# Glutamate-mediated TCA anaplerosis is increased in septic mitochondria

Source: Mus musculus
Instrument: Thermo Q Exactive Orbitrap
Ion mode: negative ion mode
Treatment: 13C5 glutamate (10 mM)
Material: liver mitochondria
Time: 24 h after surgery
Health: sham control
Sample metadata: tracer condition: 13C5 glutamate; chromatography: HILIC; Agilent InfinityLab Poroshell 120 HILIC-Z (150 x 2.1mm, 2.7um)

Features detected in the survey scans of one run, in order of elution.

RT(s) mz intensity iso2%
46 105.020 1.3e6 -
46 96.960 9.9e5 -
46 88.004 9.1e5 -
46 113.000 4.0e5 -
46 102.020 3.7e5 -
48 179.015 3.3e6 -
48 221.026 2.4e6 43
48 139.000 9.6e5 -
48 151.063 6.8e5 -
48 166.995 6.1e5 -
48 161.046 5.0e5 -
48 164.999 4.9e5 -
48 258.988 2.6e5 -
48 192.994 2.4e5 -
48 137.004 2.1e5 -
49 141.018 4.2e6 -
49 112.052 2.6e5 -
50 197.809 2.9e5 -
50 195.812 2.7e5 -
51 160.843 2.8e5 -
51 291.990 3.0e5 -
51 162.840 2.6e5 -
52 207.010 4.9e5 -
52 256.993 2.8e5 -
53 176.982 2.6e5 -
53 236.993 2.0e5 -
53 187.011 1.5e6 14
53 159.015 2.8e5 32
53 343.038 2.8e5 26
54 202.027 1.3e6 7
54 162.036 6.9e5 -
54 164.031 4.7e5 -
54 233.000 4.0e5 -
54 156.044 2.9e5 -
54 204.047 2.6e5 -
54 182.042 2.5e5 -
54 299.147 2.2e5 -
55 313.163 3.6e5 -
56 184.137 2.6e6 -
56 166.073 1.6e6 -
56 625.188 1.2e6 -
56 127.002 1.1e6 -
56 265.100 8.2e5 -
56 105.038 7.6e5 -
56 266.173 5.2e5 -
56 323.147 3.4e5 -
56 287.174 3.0e5 -
56 285.106 2.6e5 -
56 213.086 2.6e5 -
56 386.174 2.4e5 -
56 174.108 2.0e5 -
57 227.102 1.5e6 -
57 131.083 1.4e6 -
57 255.108 6.6e5 -
57 298.140 3.8e5 -
57 317.184 3.1e5 -
57 305.024 3.0e5 -
57 266.141 6.3e5 -
57 253.142 2.7e5 -
57 365.033 2.6e5 -
57 314.135 2.6e5 -
58 707.190 2.8e5 -
59 173.105 2.6e6 -
59 283.030 8.7e5 14
59 120.067 3.5e5 -
59 183.131 3.5e5 -
59 287.111 2.9e5 -
59 140.121 1.1e6 -
59 326.171 3.6e5 -
59 345.215 3.1e5 -
59 301.164 3.0e5 -
60 216.136 3.9e6 -
60 184.137 2.6e6 -
60 202.120 9.4e5 -
60 273.158 5.2e5 -
60 244.143 8.6e5 -
61 232.131 1.9e6 -
61 246.147 1.0e6 -
61 333.143 2.6e5 -
62 244.168 4.7e6 -
62 156.991 9.1e5 -
62 259.142 4.5e5 -
62 242.152 2.6e5 -
62 262.106 2.5e5 -
62 303.132 2.0e5 -
63 260.137 9.4e5 -
63 274.153 5.7e5 -
63 230.127 2.8e5 -
63 198.089 2.6e5 -
63 258.183 3.1e6 -
63 154.063 2.0e6 -
63 276.140 9.2e5 5
63 272.174 7.9e5 -
63 225.100 7.3e5 -
63 184.073 5.0e5 -
63 255.111 4.0e5 -
63 216.100 3.0e5 -
64 170.058 6.6e5 -
64 308.163 5.5e5 -
64 246.111 5.4e5 -
64 241.095 4.6e5 -
64 267.147 3.4e5 -
64 287.137 2.0e5 -
65 276.121 3.8e5 -
65 290.137 3.3e5 -
65 230.116 2.6e5 -
66 253.132 4.4e5 -
66 299.007 4.3e5 -
66 336.169 3.8e5 -
66 374.994 2.1e5 -
66 237.100 2.0e5 -
66 202.988 9.4e5 -
66 304.146 2.1e5 -
66 174.993 2.0e5 -
66 189.980 2.0e5 -
68 286.190 1.2e6 -
72 212.076 5.0e6 -
73 141.017 3.2e6 -
73 179.015 1.3e6 -
73 181.010 1.2e6 11
73 221.026 1.1e6 -
73 249.979 2.5e5 -
73 189.068 2.1e5 -
76 139.000 2.2e5 -
77 274.142 1.6e6 -
79 302.148 1.9e6 5
79 226.121 2.7e5 -
79 292.168 2.5e5 -
79 240.971 3.4e5 53
80 260.126 8.8e5 -
80 242.116 3.9e5 -
81 104.036 1.1e6 -
81 302.102 6.4e5 -
81 131.047 3.3e6 1
81 398.121 2.8e5 -
82 104.036 2.7e6 -
82 361.139 1.9e6 -
82 388.150 1.1e6 -
82 239.018 8.7e5 10
82 573.222 6.5e5 -
82 331.129 6.2e5 -
82 113.036 6.0e5 -
82 74.025 5.4e5 -
82 292.073 2.9e5 -
82 496.121 2.2e5 -
82 471.153 1.5e6 -
82 134.046 9.0e5 -
82 78.959 2.9e5 -
82 418.161 2.0e5 -
83 175.073 4.9e6 -
83 202.084 2.9e6 -
83 159.078 2.4e6 -
83 402.166 1.9e6 -
83 161.057 1.8e6 -
83 88.041 1.2e6 -
83 127.052 1.2e6 -
83 381.112 9.9e5 -
83 128.036 7.6e5 -
83 345.144 7.1e5 -
83 288.132 4.8e5 -
83 291.144 3.1e5 -
83 184.073 2.9e5 -
83 227.066 2.2e5 -
83 270.122 2.0e5 -
84 118.051 3.9e6 -
84 191.068 3.5e6 -
84 259.106 2.0e6 -
84 284.100 7.6e5 -
84 375.155 7.4e5 -
84 332.170 4.7e5 -
84 79.958 2.5e5 -
84 311.111 2.3e5 -
84 473.204 2.3e5 -
84 188.068 2.2e5 -
84 394.114 2.1e5 -
84 232.095 4.0e6 -
84 298.115 1.8e6 -
84 325.126 1.4e6 -
84 186.101 1.3e6 -
84 218.079 1.0e6 -
84 305.159 5.1e5 -
84 268.105 4.8e5 -
84 246.122 4.0e5 -
84 222.078 2.4e5 -
84 346.186 2.2e5 -
85 274.142 1.7e6 -
85 339.142 1.0e6 -
85 273.122 9.9e5 -
85 239.078 9.5e5 -
85 215.034 9.3e5 32
85 355.137 3.9e5 -
85 131.083 3.1e5 -
85 131.035 2.9e5 -
85 101.072 2.7e5 -
85 178.073 2.5e5 -
85 115.088 2.2e5 -
85 205.084 4.1e6 -
85 161.046 2.3e6 -
85 221.067 1.5e6 -
85 201.089 6.8e5 -
85 622.222 6.4e5 -
85 369.153 6.2e5 -
85 143.035 5.9e5 -
85 649.232 5.1e5 -
85 264.110 3.7e5 -
85 281.089 2.4e5 -
85 592.212 2.4e5 -
85 263.126 2.3e5 -
85 628.178 2.2e5 -
86 725.236 3.0e6 -
86 246.110 1.9e6 -
86 383.121 1.0e6 -
86 425.132 6.7e5 -
86 549.169 5.6e5 -
86 192.088 4.3e5 -
86 539.140 4.3e5 -
86 608.206 3.6e5 -
86 645.187 3.3e5 -
86 718.218 3.2e5 -
86 820.284 3.0e5 -
87 531.206 4.5e6 -
87 487.180 3.3e6 -
87 517.191 2.9e6 -
87 547.201 1.8e6 -
87 501.195 1.7e6 -
87 1007.323 1.3e6 -
87 466.125 1.3e6 -
87 556.167 1.1e6 -
87 430.158 9.6e5 -
87 473.164 9.0e5 -
87 658.234 6.0e5 -
87 558.217 5.2e5 -
87 574.212 5.1e5 -
87 544.201 3.1e5 -
87 416.142 2.6e5 -
87 543.206 2.2e5 -
87 462.130 3.8e6 -
87 446.153 3.1e6 -
87 507.196 2.6e6 -
87 433.122 1.3e6 -
87 561.217 1.1e6 -
87 415.111 7.2e5 -
87 456.173 5.2e5 -
87 600.301 3.7e5 -
88 101.023 6.8e5 -
88 76.251 5.6e5 -
89 417.126 4.2e6 -
89 76.139 3.5e6 -
89 119.034 2.7e6 -
89 71.013 2.2e6 -
89 684.199 1.9e6 -
89 113.930 1.3e6 -
89 729.230 1.2e6 -
89 431.142 1.1e6 -
89 82.586 1.0e6 -
89 443.142 8.8e5 -
89 85.280 6.6e5 -
89 469.133 5.1e5 -
89 445.121 4.9e5 -
89 339.094 4.1e5 -
89 114.041 4.0e5 -
89 521.174 4.0e5 -
89 721.199 3.5e5 -
89 459.137 3.2e5 -
89 683.700 2.9e5 -
89 82.697 2.8e5 -
89 171.060 2.5e5 -
89 92.327 2.2e5 -
89 429.127 1.5e6 -
89 445.158 1.2e6 -
89 388.111 1.2e6 -
89 170.809 1.1e6 -
89 681.210 9.7e5 -
89 113.024 6.7e5 -
89 501.220 4.7e5 -
89 430.122 4.5e5 -
89 435.092 4.2e5 -
89 413.131 3.9e5 -
89 457.158 3.5e5 -
89 441.126 3.3e5 -
89 682.752 2.4e5 -
89 463.147 2.0e5 -
90 85.279 1.4e6 -
90 117.124 4.8e5 -
90 384.116 4.0e5 -
90 100.285 3.1e5 -
90 92.326 2.9e5 -
90 101.020 2.8e5 -
90 128.587 2.4e5 -
90 339.282 2.3e5 -
90 342.952 2.0e5 -
91 221.067 3.7e6 -
91 179.057 2.9e6 -
91 239.078 4.5e5 -
91 464.143 4.5e5 -
91 85.030 3.5e5 -
91 114.042 2.4e5 -
91 341.093 1.5e6 -
91 89.025 1.5e6 -
91 113.025 1.2e6 -
91 1028.341 1.1e6 -
91 148.041 7.2e5 -
91 122.025 6.4e5 -
91 87.009 4.5e5 -
91 341.063 2.7e5 -
91 83.014 2.6e5 -
91 341.160 2.4e5 -
92 253.094 1.9e6 -
92 161.046 1.1e6 -
92 87.045 8.7e5 -
92 156.013 8.0e5 -
92 208.058 7.3e5 -
92 143.035 5.0e5 -
92 71.013 4.2e5 -
92 683.287 4.0e5 -
92 461.172 3.1e5 -
92 503.174 2.8e5 -
92 125.025 2.5e5 -
92 476.164 2.1e5 -
92 101.025 1.6e6 -
92 79.957 8.6e5 -
92 131.035 3.5e5 -
92 572.233 3.1e5 -
92 341.055 3.0e5 -
92 193.072 2.5e5 -
92 683.303 2.5e5 -
92 207.052 2.5e5 -
92 106.773 2.3e5 -
93 208.060 1.3e6 -
93 719.202 8.7e5 -
93 547.201 4.4e5 -
93 488.183 2.5e5 -
93 124.008 2.1e5 -
93 545.222 7.7e5 -
93 209.062 7.2e5 -
93 559.237 6.8e5 -
93 473.164 6.6e5 -
93 211.065 6.5e5 -
93 466.125 5.7e5 -
93 137.548 4.2e5 -
93 586.248 4.1e5 -
93 99.259 3.8e5 -
93 533.186 3.4e5 -
94 209.065 1.3e6 -
94 99.147 1.2e6 -
94 99.147 3.3e5 -
94 527.212 2.3e5 -
95 712.234 3.1e5 -
95 157.124 2.4e5 -
95 73.030 2.0e5 -
96 79.957 1.2e6 -
96 75.009 1.0e6 -
96 452.136 5.3e5 -
96 720.206 2.8e5 -
96 111.009 2.0e5 -
96 159.103 8.4e5 -
96 87.009 4.4e5 -
96 341.137 3.3e5 -
96 550.221 3.0e5 -
96 85.030 2.4e5 -
96 896.300 2.4e5 -
97 458.189 5.3e5 -
97 515.211 4.4e5 -
97 550.148 3.9e5 -
97 209.071 3.8e5 -
97 129.056 2.2e5 -
97 89.024 2.4e6 -
97 550.206 1.6e6 -
97 208.070 1.5e6 -
97 121.030 8.5e5 -
97 170.809 5.4e5 -
97 342.124 5.3e5 -
97 429.156 2.6e5 -
97 550.134 2.4e5 -
97 145.062 2.4e5 -
97 658.235 2.3e5 -
97 341.176 2.0e5 -
99 79.957 7.5e5 -
99 683.265 7.1e5 -
99 113.025 6.6e5 -
99 94.030 6.4e5 -
99 404.106 1.8e6 -
100 103.040 9.9e5 -
100 105.038 8.1e5 -
100 515.127 2.0e5 -
101 341.099 3.0e6 -
101 181.010 8.6e5 -
101 87.009 4.8e5 -
101 79.957 1.0e6 -
101 103.040 9.1e5 -
101 127.015 7.5e5 -
101 134.047 5.0e5 -
103 401.119 1.1e6 -
103 119.035 8.1e5 -
103 113.025 7.1e5 -
103 71.014 5.2e5 -
103 342.124 3.5e5 -
103 89.024 2.0e6 -
103 179.057 1.3e6 -
103 181.010 7.4e5 -
